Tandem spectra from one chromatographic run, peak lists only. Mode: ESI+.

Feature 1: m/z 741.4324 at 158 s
120.086 (14), 155.082 (32), 183.150 (36), 188.150 (7), 211.145 (10), 217.137 (33), 218.140 (6), 230.117 (100), 231.121 (12), 240.174 (13), 244.130 (14), 245.130 (15), 285.195 (8), 302.154 (7), 337.227 (47), 338.220 (20), 365.222 (30), 371.215 (7), 373.218 (8), 399.205 (8), 440.247 (6), 484.292 (50), 485.288 (8), 486.293 (6), 512.287 (56), 513.289 (21), 594.318 (14), 595.317 (10)

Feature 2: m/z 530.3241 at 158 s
70.063 (8), 125.075 (7), 127.091 (17), 132.077 (5), 155.083 (45), 156.087 (5), 167.880 (5), 171.075 (5), 183.150 (8), 217.128 (9), 218.140 (9), 225.095 (5), 229.157 (100), 230.163 (24), 245.131 (5), 270.141 (5), 284.141 (14), 286.173 (16), 287.177 (9), 302.157 (6), 323.179 (6), 337.235 (5), 360.195 (5), 376.224 (5), 381.651 (6), 383.228 (14), 387.676 (5), 484.295 (5)

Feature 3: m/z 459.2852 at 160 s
70.066 (6), 72.084 (5), 95.086 (2), 98.064 (6), 154.079 (3), 167.118 (6), 169.135 (37), 170.142 (7), 195.115 (5), 197.129 (17), 198.135 (9), 204.141 (2), 229.155 (6), 239.093 (3), 244.098 (2), 251.134 (2), 263.141 (100), 264.143 (12), 265.148 (2), 267.068 (3), 272.135 (2), 282.107 (3), 320.742 (2), 348.204 (3), 360.194 (78), 361.195 (11), 362.194 (3), 364.221 (6)

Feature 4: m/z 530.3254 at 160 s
70.065 (4), 116.069 (4), 120.085 (12), 127.088 (19), 147.079 (3), 155.084 (42), 175.133 (4), 183.149 (10), 211.150 (5), 213.123 (8), 217.133 (12), 218.140 (5), 229.154 (100), 230.158 (18), 231.159 (4), 245.127 (6), 246.151 (5), 255.147 (3), 269.158 (5), 284.141 (6), 286.180 (17), 287.184 (6), 302.155 (5), 383.233 (20), 384.242 (7), 387.174 (3), 401.157 (4), 434.756 (5)

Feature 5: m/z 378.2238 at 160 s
70.068 (27), 86.098 (8), 103.059 (7), 114.100 (9), 120.082 (33), 136.092 (9), 139.083 (14), 167.080 (10), 175.074 (15), 178.140 (7), 184.110 (10), 185.054 (8), 185.124 (8), 201.124 (9), 211.183 (8), 217.141 (10), 229.156 (100), 230.046 (9), 230.153 (29), 244.167 (9), 260.106 (9), 262.166 (10), 263.140 (21), 288.991 (8), 316.136 (9), 317.134 (8), 343.140 (8), 358.154 (8)

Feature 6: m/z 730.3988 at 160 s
70.069 (4), 84.082 (5), 86.098 (4), 120.079 (2), 129.104 (4), 130.085 (4), 147.114 (11), 215.080 (5), 217.136 (18), 218.138 (10), 226.155 (14), 227.143 (5), 243.081 (3), 244.168 (100), 245.171 (15), 246.171 (2), 257.093 (6), 312.145 (4), 313.144 (2), 340.138 (17), 341.140 (2), 391.231 (3), 439.317 (3), 440.262 (2), 459.207 (9), 487.200 (3), 488.284 (13), 489.284 (2)

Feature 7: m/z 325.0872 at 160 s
95.076 (22), 101.031 (10), 115.096 (10), 120.048 (11), 128.058 (11), 132.048 (12), 136.085 (10), 141.104 (10), 144.057 (20), 146.028 (42), 162.043 (10), 164.078 (14), 172.046 (80), 173.049 (11), 180.056 (15), 181.051 (10), 181.173 (11), 188.067 (12), 189.082 (13), 190.034 (100), 191.038 (20), 192.050 (12), 193.055 (12), 200.124 (11), 212.138 (10), 232.139 (11), 236.099 (13), 281.189 (10)

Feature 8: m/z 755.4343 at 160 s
70.069 (7), 86.098 (7), 110.078 (7), 167.086 (10), 173.090 (9), 183.154 (8), 212.105 (32), 213.095 (6), 229.156 (100), 230.153 (11), 244.125 (18), 253.133 (9), 261.125 (7), 298.143 (7), 309.144 (13), 310.113 (7), 316.159 (9), 327.167 (6), 340.154 (7), 343.202 (15), 385.195 (7), 424.241 (8), 439.286 (7), 440.248 (28), 441.262 (14), 461.252 (8), 520.679 (6), 579.268 (6)

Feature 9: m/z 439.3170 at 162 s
70.068 (9), 86.097 (7), 98.063 (4), 116.073 (10), 126.058 (2), 155.155 (1), 167.155 (2), 183.152 (100), 184.154 (10), 211.148 (91), 212.150 (8), 229.158 (20), 230.161 (2), 255.166 (2), 296.236 (1), 324.231 (5), 325.229 (1), 326.211 (13), 327.218 (1)

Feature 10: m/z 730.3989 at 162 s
70.067 (4), 129.107 (5), 130.086 (2), 147.116 (5), 167.086 (4), 168.087 (1), 209.129 (1), 215.087 (2), 217.136 (31), 218.138 (1), 226.158 (15), 227.160 (2), 243.078 (3), 244.169 (100), 245.167 (10), 257.101 (2), 312.140 (1), 340.134 (18), 341.139 (3), 342.136 (1), 373.214 (1), 391.235 (4), 392.234 (1), 459.207 (3), 460.211 (1), 487.209 (3), 488.288 (10), 489.297 (3)

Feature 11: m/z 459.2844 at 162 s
70.069 (15), 98.063 (7), 109.105 (3), 126.056 (11), 129.113 (3), 130.074 (3), 138.057 (3), 154.087 (3), 166.085 (3), 167.124 (3), 169.136 (38), 170.138 (4), 174.131 (3), 195.116 (11), 197.130 (19), 198.131 (4), 205.151 (3), 213.122 (8), 217.144 (5), 248.139 (3), 251.141 (10), 263.143 (100), 264.146 (15), 318.212 (4), 360.195 (82), 361.199 (16), 362.198 (11), 364.225 (11)

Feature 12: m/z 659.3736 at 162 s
70.066 (4), 120.082 (8), 122.064 (3), 126.054 (3), 141.106 (14), 142.091 (3), 169.100 (34), 170.101 (3), 199.111 (12), 217.131 (4), 223.863 (3), 227.107 (29), 228.105 (4), 229.119 (8), 245.127 (8), 247.130 (7), 298.160 (8), 299.168 (6), 316.166 (6), 344.184 (100), 345.184 (14), 374.176 (3), 462.191 (3), 491.245 (5), 492.258 (3), 514.243 (4), 542.259 (4), 543.271 (3)

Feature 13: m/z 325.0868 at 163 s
70.069 (24), 70.995 (10), 90.034 (10), 100.021 (8), 120.048 (12), 121.045 (9), 128.058 (16), 128.983 (8), 137.001 (11), 145.054 (11), 146.032 (35), 146.092 (11), 162.044 (8), 165.003 (7), 172.050 (43), 179.095 (9), 180.057 (24), 181.045 (8), 182.093 (9), 190.037 (100), 191.042 (12), 202.113 (7), 205.036 (9), 209.095 (9), 222.010 (12), 225.019 (8), 242.099 (8), 249.184 (14)

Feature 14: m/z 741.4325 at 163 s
70.068 (15), 120.084 (12), 155.085 (27), 167.080 (11), 183.154 (19), 211.146 (9), 217.135 (22), 230.118 (100), 231.118 (17), 240.174 (11), 245.132 (11), 246.125 (9), 252.141 (15), 274.159 (9), 284.142 (9), 302.152 (17), 313.201 (9), 337.226 (35), 338.222 (16), 365.223 (46), 366.220 (19), 367.222 (8), 440.253 (14), 484.293 (91), 485.294 (29), 512.286 (47), 513.297 (24), 594.315 (10)

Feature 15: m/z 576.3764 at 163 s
70.069 (9), 110.073 (41), 116.072 (15), 169.125 (12), 170.076 (9), 171.142 (9), 173.921 (9), 178.135 (23), 183.151 (87), 184.153 (13), 197.169 (9), 211.149 (100), 212.149 (30), 215.148 (11), 223.158 (59), 224.157 (17), 229.158 (60), 251.154 (80), 252.157 (15), 270.111 (9), 280.165 (11), 281.179 (9), 289.003 (9), 326.204 (37), 333.656 (9), 341.184 (9), 377.715 (9), 387.238 (9)

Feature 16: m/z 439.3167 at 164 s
70.067 (5), 86.099 (17), 87.095 (1), 98.062 (4), 116.074 (8), 126.060 (2), 142.091 (1), 167.153 (2), 183.152 (100), 184.153 (12), 211.147 (84), 212.150 (10), 213.150 (2), 229.156 (21), 230.165 (2), 255.176 (2), 324.230 (7), 326.210 (13), 327.220 (2)

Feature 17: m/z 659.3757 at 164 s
70.069 (5), 120.083 (8), 141.106 (9), 169.100 (27), 170.101 (3), 199.111 (20), 200.115 (3), 217.136 (9), 218.140 (3), 227.105 (40), 228.112 (8), 229.121 (15), 230.126 (2), 245.129 (8), 247.135 (9), 298.154 (5), 316.171 (8), 317.173 (3), 326.174 (5), 344.186 (100), 345.187 (19), 346.186 (4), 374.177 (3), 375.170 (2), 413.221 (4), 491.252 (11), 492.251 (2), 588.300 (4)

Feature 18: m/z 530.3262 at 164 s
70.066 (3), 120.085 (11), 127.089 (14), 128.096 (3), 155.084 (30), 156.087 (2), 183.146 (4), 217.137 (20), 218.139 (6), 219.252 (3), 229.157 (100), 230.158 (15), 233.092 (5), 240.168 (7), 245.130 (7), 268.164 (5), 284.141 (3), 286.183 (19), 287.185 (7), 302.155 (9), 337.243 (3), 365.217 (4), 383.228 (22), 384.238 (3), 393.214 (3), 399.216 (4), 417.215 (3), 512.282 (7)

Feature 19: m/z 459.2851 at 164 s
70.064 (23), 72.086 (6), 95.061 (7), 110.094 (7), 119.055 (4), 126.061 (5), 169.136 (49), 170.143 (12), 182.119 (5), 195.116 (9), 197.132 (37), 213.152 (5), 214.139 (5), 217.140 (5), 222.055 (5), 230.115 (4), 239.090 (8), 245.126 (9), 263.142 (100), 264.148 (11), 346.206 (5), 360.192 (56), 361.200 (9), 362.216 (8), 364.224 (11), 373.084 (5), 393.206 (5), 456.281 (5)

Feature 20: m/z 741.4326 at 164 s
133.061 (6), 155.083 (26), 172.110 (7), 183.151 (33), 184.156 (6), 211.142 (6), 217.136 (31), 230.116 (100), 231.125 (6), 240.173 (22), 245.127 (19), 252.138 (23), 284.143 (17), 302.148 (14), 337.228 (45), 338.230 (14), 365.223 (39), 370.214 (8), 387.251 (7), 399.205 (9), 425.215 (6), 440.253 (6), 484.296 (44), 485.302 (14), 512.285 (56), 513.293 (15), 514.307 (8), 594.325 (16)

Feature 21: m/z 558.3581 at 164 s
70.066 (7), 102.052 (1), 126.056 (2), 145.046 (2), 167.118 (3), 171.152 (5), 172.151 (2), 178.158 (1), 183.149 (2), 195.115 (3), 197.126 (2), 199.151 (4), 201.134 (2), 209.077 (2), 213.117 (2), 229.155 (2), 231.102 (2), 252.110 (2), 263.143 (73), 264.145 (13), 265.155 (2), 326.223 (2), 327.215 (2), 342.185 (1), 353.873 (2), 360.195 (100), 361.201 (27), 441.762 (2)

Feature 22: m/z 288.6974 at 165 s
70.066 (18), 81.053 (8), 82.049 (8), 86.100 (16), 95.061 (12), 98.061 (7), 107.064 (12), 110.073 (100), 111.084 (8), 116.069 (7), 151.119 (8), 155.102 (7), 156.040 (7), 159.072 (7), 160.078 (7), 161.112 (9), 166.101 (8), 174.056 (9), 178.136 (78), 179.138 (24), 183.152 (7), 189.082 (6), 198.137 (11), 206.129 (17), 223.160 (61), 229.110 (7), 251.153 (36), 252.161 (8)

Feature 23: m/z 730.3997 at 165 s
104.051 (9), 129.103 (12), 130.093 (22), 147.109 (9), 148.125 (9), 166.069 (9), 209.123 (11), 217.137 (18), 226.158 (21), 227.127 (11), 244.165 (100), 245.171 (9), 257.093 (13), 270.163 (8), 279.109 (10), 326.194 (12), 340.147 (9), 347.048 (11), 379.227 (9), 438.206 (8), 459.206 (8), 487.204 (8), 488.290 (9), 489.283 (10), 513.217 (8), 601.367 (8), 603.229 (9), 681.293 (9)

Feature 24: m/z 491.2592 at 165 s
70.069 (18), 104.056 (35), 116.075 (20), 120.084 (62), 173.115 (18), 181.103 (17), 201.108 (51), 202.109 (12), 204.075 (10), 217.135 (100), 218.146 (20), 229.105 (61), 230.099 (14), 245.131 (70), 255.970 (12), 263.142 (73), 264.141 (23), 284.175 (13), 328.171 (22), 329.174 (10), 330.160 (16), 333.190 (13), 337.673 (12), 341.148 (12), 359.157 (12), 360.198 (45), 376.171 (55), 464.487 (11)

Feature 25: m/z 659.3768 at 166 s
70.067 (3), 120.086 (8), 141.106 (15), 169.100 (24), 183.117 (3), 199.109 (17), 217.133 (7), 227.106 (38), 228.110 (5), 229.122 (14), 245.130 (7), 246.130 (2), 247.129 (6), 298.156 (7), 299.160 (1), 316.168 (9), 317.173 (2), 326.173 (4), 344.185 (100), 345.185 (15), 346.189 (2), 374.172 (2), 413.220 (3), 491.250 (14), 492.257 (2), 514.261 (1), 542.268 (1), 588.304 (4)

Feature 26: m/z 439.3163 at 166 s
70.068 (5), 86.100 (13), 93.065 (2), 98.060 (4), 116.073 (9), 120.086 (2), 126.059 (2), 168.153 (2), 178.047 (2), 183.152 (100), 184.156 (5), 185.949 (2), 205.077 (3), 211.147 (93), 212.149 (10), 213.139 (3), 225.114 (2), 229.156 (43), 230.162 (3), 237.266 (2), 256.172 (2), 278.226 (2), 279.141 (2), 324.225 (6), 325.219 (3), 326.210 (21), 327.213 (2), 343.010 (2)

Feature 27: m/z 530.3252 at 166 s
70.067 (4), 98.061 (3), 120.083 (4), 127.088 (14), 155.082 (34), 183.149 (6), 184.154 (3), 214.111 (3), 215.155 (3), 217.134 (17), 224.142 (2), 229.155 (100), 230.159 (13), 245.128 (7), 270.143 (5), 284.141 (7), 286.178 (20), 287.177 (5), 302.149 (3), 337.215 (4), 376.227 (3), 383.228 (22), 393.216 (8), 394.217 (3), 443.223 (3), 482.403 (3), 499.576 (2), 515.703 (3)

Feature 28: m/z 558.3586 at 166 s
70.068 (5), 126.057 (3), 155.070 (1), 167.121 (1), 171.153 (5), 172.162 (1), 173.098 (1), 183.147 (1), 195.113 (4), 196.123 (2), 197.146 (2), 199.145 (7), 211.150 (1), 213.131 (2), 229.149 (3), 263.141 (78), 264.144 (14), 265.144 (1), 295.179 (1), 326.199 (1), 327.225 (1), 360.194 (100), 361.195 (15), 362.192 (2), 370.024 (1), 394.660 (1), 423.140 (1), 508.103 (2)

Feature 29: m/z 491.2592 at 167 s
70.067 (16), 104.055 (14), 116.073 (22), 120.084 (42), 124.114 (8), 181.097 (32), 185.107 (9), 193.082 (8), 201.110 (53), 202.121 (13), 206.110 (9), 217.137 (100), 218.136 (9), 229.103 (27), 230.104 (11), 245.129 (91), 247.135 (13), 263.139 (57), 277.132 (9), 280.036 (9), 283.149 (11), 328.172 (33), 358.158 (13), 359.153 (11), 360.190 (22), 376.169 (66), 377.174 (18), 429.179 (9)

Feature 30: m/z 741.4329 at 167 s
70.069 (15), 120.086 (13), 155.083 (26), 161.833 (11), 183.146 (20), 211.148 (16), 213.091 (16), 217.135 (24), 230.115 (100), 231.106 (19), 240.168 (11), 244.130 (10), 245.133 (12), 246.124 (8), 252.137 (17), 268.165 (17), 313.193 (16), 337.223 (35), 338.226 (17), 365.220 (25), 371.201 (11), 389.209 (12), 399.198 (22), 484.288 (35), 512.288 (94), 513.287 (10), 527.069 (10), 609.332 (9)

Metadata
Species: Pseudomonas aeruginosa
Instrument: microTOF LC
Run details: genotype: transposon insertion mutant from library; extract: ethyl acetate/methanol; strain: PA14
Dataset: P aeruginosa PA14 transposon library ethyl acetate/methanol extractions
